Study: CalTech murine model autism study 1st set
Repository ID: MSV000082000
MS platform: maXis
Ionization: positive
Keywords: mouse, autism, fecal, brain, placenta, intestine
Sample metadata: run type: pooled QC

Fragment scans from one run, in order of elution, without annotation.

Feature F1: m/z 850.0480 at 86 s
850.044	266
809.005	210
808.009	999
807.786	81
675.988	201
599.754	72
431.934	78
401.798	81
297.934	110
257.969	83

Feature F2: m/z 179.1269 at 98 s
179.126	825
172.976	92
159.977	116
158.017	109
150.991	157
133.990	85
132.080	96
124.998	82
120.053	89
119.050	999

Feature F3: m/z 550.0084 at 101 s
547.764	112
539.004	131
531.510	179
528.515	120
527.507	230
526.993	999
525.987	112
503.232	115
160.094	125
115.960	318

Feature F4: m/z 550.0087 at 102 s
531.499	89
527.492	180
526.994	999
526.503	86
525.984	74
247.937	90
229.923	87
133.972	146
129.103	72
115.960	137

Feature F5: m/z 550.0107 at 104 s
547.758	133
531.506	141
527.502	213
526.997	999
498.684	131
321.933	230
284.120	131
133.969	148
127.090	124
115.958	264

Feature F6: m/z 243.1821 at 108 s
243.182	999
207.141	81
193.983	76
193.134	195
173.985	187
156.974	76
155.981	90
145.087	90
145.053	76
102.091	193

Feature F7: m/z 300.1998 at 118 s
300.201	999
292.153	66
250.156	114
230.148	81
216.124	236
193.139	399
145.050	80
143.096	169
136.065	63
123.115	138

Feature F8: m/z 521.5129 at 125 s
507.498	645
505.321	372
503.308	650
499.024	227
498.499	418
488.975	267
322.196	221
147.115	261
133.084	227
89.060	999

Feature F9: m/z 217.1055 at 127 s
217.105	999
210.954	81
192.975	86
175.965	93
173.985	269
158.012	74
155.974	133
151.939	74
115.027	67
112.025	78

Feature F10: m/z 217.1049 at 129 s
217.104	999
203.029	64
196.015	66
192.979	98
175.991	64
173.982	155
160.958	70
133.926	136
132.957	119
131.001	70

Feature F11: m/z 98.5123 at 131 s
96.009	237
90.003	254
87.005	999
86.005	280

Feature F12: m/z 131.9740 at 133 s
129.072	211
116.065	265
113.969	304
113.952	148
86.096	999

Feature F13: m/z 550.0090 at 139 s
538.511	106
527.495	245
526.993	999
526.502	92
525.997	139
453.966	109
305.925	92
175.992	90
151.979	97
115.963	190

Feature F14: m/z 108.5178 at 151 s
97.953	135
96.010	359
87.005	999
86.012	393
77.999	404

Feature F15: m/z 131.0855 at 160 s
131.085	999
117.071	90
108.911	62
90.949	87
90.909	87
86.096	83

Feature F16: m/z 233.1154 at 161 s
233.113	999
217.117	72
216.134	107
214.015	82
210.952	145
168.942	91
161.990	69
155.084	79
144.089	72
114.951	94

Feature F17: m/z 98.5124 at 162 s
96.008	999
95.015	217
87.007	624
77.999	460

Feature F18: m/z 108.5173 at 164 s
99.014	125
98.627	103
98.511	999
98.118	114
97.515	114
96.010	311

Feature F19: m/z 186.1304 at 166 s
186.131	714
181.126	293
164.120	152
164.029	121
163.115	999
159.074	117
127.095	199
124.088	129
117.070	172
75.027	121

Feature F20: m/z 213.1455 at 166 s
213.145	999
195.125	61
188.975	52
172.956	122
167.953	71
153.069	61
149.940	109
131.930	78
97.062	55
95.087	69

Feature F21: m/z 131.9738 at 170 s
120.963	287
113.955	115
104.951	144
90.946	101
86.098	999

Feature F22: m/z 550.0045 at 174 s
537.000	139
528.988	115
527.494	260
526.992	999
526.516	168
508.851	109
491.513	119
469.170	122
247.937	119
129.073	125

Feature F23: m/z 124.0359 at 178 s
115.964	596
113.962	774
101.929	339
96.042	532
90.949	999
80.050	419

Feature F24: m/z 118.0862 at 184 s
118.087	999
76.928	99

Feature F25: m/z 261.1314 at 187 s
261.130	999
246.050	95
234.945	52
216.083	47
213.110	146
161.135	103
158.013	90
145.100	73
116.967	90

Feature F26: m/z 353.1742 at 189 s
353.176	999
351.169	333
333.889	193
325.930	233
321.074	193
280.001	233
214.965	200
213.006	200
143.078	186
133.097	280

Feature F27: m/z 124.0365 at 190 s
124.039	999
113.966	732
99.947	444
80.051	533

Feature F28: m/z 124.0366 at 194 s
124.039	999
113.964	603
97.032	396
78.033	587

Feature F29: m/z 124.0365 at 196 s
101.013	999
84.961	848
80.049	606

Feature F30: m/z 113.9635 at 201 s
113.962	999
101.850	74
100.942	115
91.948	128
90.947	500

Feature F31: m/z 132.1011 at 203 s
132.104	999
122.018	69
113.964	211
106.021	60
86.097	408

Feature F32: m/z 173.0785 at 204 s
173.078	999
167.947	81
162.089	75
154.958	81
149.946	64
148.990	83
131.935	183
113.953	67
101.938	64
84.963	78

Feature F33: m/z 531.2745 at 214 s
531.274	248
397.201	73
307.117	93
264.133	52
263.126	50
135.084	52
134.068	79
133.065	134
119.085	999
118.084	62

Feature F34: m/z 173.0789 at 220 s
173.078	999
150.016	120
149.942	155
137.961	96
131.929	86
122.018	103

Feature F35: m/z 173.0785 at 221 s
173.077	999
167.949	82
161.983	109
158.089	92
154.966	78
149.988	95
149.938	143
131.976	85
131.931	265
114.949	88

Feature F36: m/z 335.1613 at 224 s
335.161	999
333.235	40
333.165	51
315.089	38
310.851	38
280.900	42
261.138	43
227.176	48
224.952	46
90.976	38

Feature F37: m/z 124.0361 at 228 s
124.039	999
118.961	125
116.970	181
113.965	156

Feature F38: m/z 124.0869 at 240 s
124.086	999
95.086	265

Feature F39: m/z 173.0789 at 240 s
173.077	999
155.966	186
154.960	117
149.942	200
131.930	244
129.034	109
126.967	200
119.031	91
92.903	87
84.959	84

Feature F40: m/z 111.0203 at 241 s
109.018	333
106.014	568
100.009	333
99.011	530
98.016	318
96.010	439
90.007	363
88.006	257
87.005	999
78.000	288

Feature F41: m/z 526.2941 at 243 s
526.296	999
524.273	379
509.286	157
508.302	90
508.169	79
491.579	111
481.231	134
385.278	312
354.283	111
116.062	74

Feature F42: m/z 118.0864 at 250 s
118.086	999
94.945	69

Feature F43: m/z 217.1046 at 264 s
217.105	999
203.087	124
194.981	75
193.991	75
193.066	105
174.962	65
161.997	52
151.943	62
117.065	95

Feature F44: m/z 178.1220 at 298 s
178.124	999
171.949	99
155.975	41
154.938	43
153.947	104
135.925	61
119.050	97
118.086	86

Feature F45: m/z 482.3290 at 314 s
482.324	999
464.310	228
464.168	156
344.026	181
342.307	164
341.308	628
341.279	177
317.895	131
310.308	215
308.936	148

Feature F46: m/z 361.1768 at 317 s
361.177	999
359.237	85
338.857	71
289.096	95
284.263	68
283.271	71
256.981	80
234.178	73
192.055	71
173.084	83

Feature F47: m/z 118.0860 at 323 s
118.087	999
76.933	168

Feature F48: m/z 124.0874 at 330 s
124.090	999
100.941	187
96.044	149
80.050	246

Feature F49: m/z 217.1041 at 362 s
217.105	999
196.910	71
176.975	108
175.898	47
174.960	64
158.013	88
156.869	78
150.965	68
145.949	71
133.930	203

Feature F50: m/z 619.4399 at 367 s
619.444	999
596.807	73
467.853	78
466.859	73
430.138	75
427.832	97
356.973	92
289.947	80
184.983	80
133.089	80

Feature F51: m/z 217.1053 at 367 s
217.104	999
213.003	117
212.006	117
192.913	113
176.986	123
176.951	90
174.931	90
170.953	80
137.922	73
80.948	110

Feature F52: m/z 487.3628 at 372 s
487.358	999
448.810	77
437.019	47
435.179	77
425.802	107
409.125	47
321.904	47
305.169	91
234.872	49
156.989	47

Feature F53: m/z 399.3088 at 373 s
399.307	999
378.007	62
374.890	42
355.214	48
316.979	48
313.778	42
263.208	50
245.877	50
236.913	43
208.885	45

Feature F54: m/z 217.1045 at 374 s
217.104	999
204.928	78
192.972	65
175.961	99
174.959	78
169.954	88
151.935	133
135.056	85
133.931	65
90.090	82

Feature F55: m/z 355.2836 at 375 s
355.281	999
348.829	143
335.093	109
313.156	128
297.104	109
289.858	124
148.087	109
124.084	133
119.072	114
74.938	143

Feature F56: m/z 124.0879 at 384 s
124.087	999
113.966	181
112.952	98
93.984	129

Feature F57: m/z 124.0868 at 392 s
124.086	999
102.958	70

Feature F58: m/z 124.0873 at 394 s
124.086	999
115.962	52

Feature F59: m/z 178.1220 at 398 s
178.124	999
119.047	234
118.941	67
112.909	48

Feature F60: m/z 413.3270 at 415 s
413.324	999
407.870	53
405.781	71
390.805	53
348.863	62
347.776	91
295.874	97
281.179	51
248.787	69
246.122	69

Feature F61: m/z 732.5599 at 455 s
732.552	440
728.552	35
615.059	35
522.883	35
494.813	39
458.979	42
264.273	80
184.074	999
146.981	35
87.045	33

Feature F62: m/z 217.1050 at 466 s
217.105	999
210.050	56
192.975	109
177.954	71
171.943	50
169.950	59

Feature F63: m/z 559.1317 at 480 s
559.132	999
540.352	63
447.135	63
440.114	64
373.098	59
372.104	74
355.069	63
226.014	72
225.066	125
178.110	63

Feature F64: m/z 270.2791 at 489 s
270.283	999
267.267	70
250.258	64
233.901	121
193.983	77
164.971	87
159.993	94
158.982	57
137.045	70
117.960	80

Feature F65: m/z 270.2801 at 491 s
258.152	400
254.121	509
252.191	545
251.205	581
249.908	327
228.038	327
186.941	254
133.994	363
123.126	527
123.081	999

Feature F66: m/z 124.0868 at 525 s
124.088	999
123.965	81
123.089	118
123.056	166
122.973	44

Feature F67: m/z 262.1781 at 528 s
262.181	999
238.851	345
234.000	286
219.986	274
216.921	286
207.018	392
185.049	357
82.943	262

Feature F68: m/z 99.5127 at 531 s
99.512	999
97.011	289
96.011	231
85.796	124

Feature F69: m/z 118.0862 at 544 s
118.086	999
116.025	83

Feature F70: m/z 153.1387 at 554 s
153.139	999
135.927	107

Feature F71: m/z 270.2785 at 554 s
270.276	999
254.241	54
247.893	93
214.081	109
211.133	82
202.946	54
176.109	54
160.001	113
137.074	70

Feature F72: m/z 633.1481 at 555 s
633.152	999
595.723	112
374.091	170
373.104	205
372.111	112
357.064	157
356.062	107
302.057	195
301.064	147
226.047	388

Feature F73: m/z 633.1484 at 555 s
633.150	999
374.096	43
373.105	104
371.099	50
357.065	90
356.073	33
299.085	32
227.043	47
224.063	47
223.060	78

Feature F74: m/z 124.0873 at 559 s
124.087	999
124.040	214
123.944	145
123.089	176
123.054	238

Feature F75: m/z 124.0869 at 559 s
124.086	999
112.119	96

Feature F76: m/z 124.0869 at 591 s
124.088	999
115.959	28

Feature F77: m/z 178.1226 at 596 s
178.125	999
173.938	50
171.948	66
119.051	172
95.087	91

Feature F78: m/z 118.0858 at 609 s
118.088	999
95.015	95
76.934	91

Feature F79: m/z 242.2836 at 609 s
242.286	999
233.898	90
219.940	95
199.093	108
182.185	77
179.982	77
172.102	130
151.964	85
131.064	189
128.957	99

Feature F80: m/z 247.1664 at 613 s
247.169	502
245.091	60
173.090	85
148.086	75
139.992	44
125.090	75
124.087	999
112.998	66
107.963	79

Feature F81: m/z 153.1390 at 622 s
153.138	999
112.088	76

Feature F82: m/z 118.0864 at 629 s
118.087	999
94.942	56

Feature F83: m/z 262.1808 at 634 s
237.989	777
235.892	888
184.887	999
135.001	777
121.066	999

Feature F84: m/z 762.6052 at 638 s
762.601	193
760.590	118
623.491	52
577.515	30
185.073	41
184.074	999
81.023	35

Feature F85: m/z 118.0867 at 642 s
118.085	999
108.009	81

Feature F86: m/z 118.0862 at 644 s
118.086	999
118.063	67
117.974	76
117.958	174
117.889	57
116.971	206

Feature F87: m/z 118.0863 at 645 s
118.087	999
77.941	90

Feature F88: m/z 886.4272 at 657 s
886.420	324
884.491	154
869.416	623
868.420	620
793.416	156
628.547	403
627.541	999
595.170	140
564.158	170
538.133	137

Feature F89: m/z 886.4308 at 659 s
886.425	313
869.425	331
868.418	999
866.417	104
628.541	257
627.539	420
564.156	183
341.306	122
207.999	110
133.104	158

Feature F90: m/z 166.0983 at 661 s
166.099	999
150.068	175
148.089	241
133.040	109
126.086	95
125.084	246
120.085	322
111.078	99
84.046	95
77.040	137

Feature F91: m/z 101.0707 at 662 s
101.071	999
89.003	126

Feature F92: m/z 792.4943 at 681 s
792.492	999
790.534	287
789.617	180
789.532	129
788.614	151
650.518	225
649.514	325
605.549	140
184.074	592
167.981	187

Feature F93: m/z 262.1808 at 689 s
262.183	999
245.152	59
219.928	66
206.121	57
204.972	57
194.016	40
185.097	45
164.109	62
162.099	85
146.081	100

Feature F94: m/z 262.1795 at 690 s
262.182	999
245.145	86
228.889	101
217.884	78
209.074	82
192.873	78
165.087	78
161.098	93
158.974	82
123.115	113

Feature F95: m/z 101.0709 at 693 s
101.071	999
89.003	105

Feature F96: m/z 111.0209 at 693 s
111.021	411
109.017	466
107.021	196
106.016	686
97.063	294
97.010	999
88.000	337

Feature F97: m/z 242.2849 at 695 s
242.286	999
202.946	92
199.223	72
184.892	123
158.082	82
152.135	68
135.097	92
133.977	123

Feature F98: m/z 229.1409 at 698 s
229.143	999
210.143	91
189.114	125
186.987	70
184.880	115
171.096	86
167.066	70
163.971	190
149.068	68
108.044	141

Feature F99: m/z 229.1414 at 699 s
229.138	999
211.133	98
200.975	86
188.140	103
184.891	119
176.151	81
148.085	161
145.957	111
119.976	98
107.052	81

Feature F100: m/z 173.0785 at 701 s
173.079	999
158.055	76
132.100	85
130.152	59
114.098	66
88.050	59
86.098	69

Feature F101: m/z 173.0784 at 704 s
173.078	999
88.049	117

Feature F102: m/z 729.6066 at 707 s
711.600	143
710.597	433
549.542	68
548.541	312
362.275	84
282.278	116
265.274	189
264.269	999
252.268	124
184.073	157

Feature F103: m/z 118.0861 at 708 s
118.085	999
94.944	118

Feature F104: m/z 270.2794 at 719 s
270.281	999
251.126	71
236.022	113
230.136	124
211.062	60
183.109	79
179.208	53
128.935	101
113.959	94

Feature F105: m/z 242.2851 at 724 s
242.286	999
177.021	66
162.131	49
158.078	69
146.969	66
135.986	74
114.977	49
106.949	60
85.101	120
82.944	54

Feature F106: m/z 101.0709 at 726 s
101.071	999
98.007	218

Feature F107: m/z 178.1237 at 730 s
178.126	999
176.102	40
155.931	97
138.894	88
136.088	94
135.928	74
121.074	60
119.050	120
80.946	54

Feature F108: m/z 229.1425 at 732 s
229.142	999
211.130	45
201.974	56
190.102	74
184.886	70
163.952	61
149.083	61
145.959	45
145.937	45
130.083	47

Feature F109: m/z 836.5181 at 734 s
836.517	999
833.597	39
652.536	43
552.251	43
508.276	59
487.223	48
465.240	49
373.209	33
184.069	53
167.979	47

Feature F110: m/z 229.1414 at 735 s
229.141	999
211.126	43
204.995	61
181.977	45
172.084	53
163.966	134
145.954	136
131.090	61
118.966	48
115.968	66

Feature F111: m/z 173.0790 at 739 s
173.079	999
151.940	60
132.095	94
87.042	94

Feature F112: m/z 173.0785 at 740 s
173.078	999
169.935	49
151.937	74
148.974	111
128.149	177

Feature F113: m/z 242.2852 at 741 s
242.286	999
200.095	87
138.909	123
109.063	99
100.077	115
90.977	75

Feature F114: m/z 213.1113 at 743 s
213.113	639
172.048	99
161.074	91
152.107	107
137.862	51
130.085	999
107.053	55
96.922	118
82.943	79

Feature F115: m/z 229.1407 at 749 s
229.143	999
211.126	105
200.975	47
186.981	119
182.076	68
167.063	62
163.968	113
148.087	49
145.953	160
81.071	55

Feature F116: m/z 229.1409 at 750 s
229.141	999
211.128	96
200.969	126
187.049	92
170.034	145
145.953	92
130.087	107
119.974	92
118.955	92
86.094	84

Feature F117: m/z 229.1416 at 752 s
229.140	999
186.974	80
181.976	106
172.001	90
163.953	80
143.057	113
141.988	93
130.123	86
119.975	146
119.958	86

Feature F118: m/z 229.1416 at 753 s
229.139	999
184.890	68
183.972	52
181.978	43
163.966	107
134.000	56
117.959	45
110.090	54
109.099	82
98.062	51
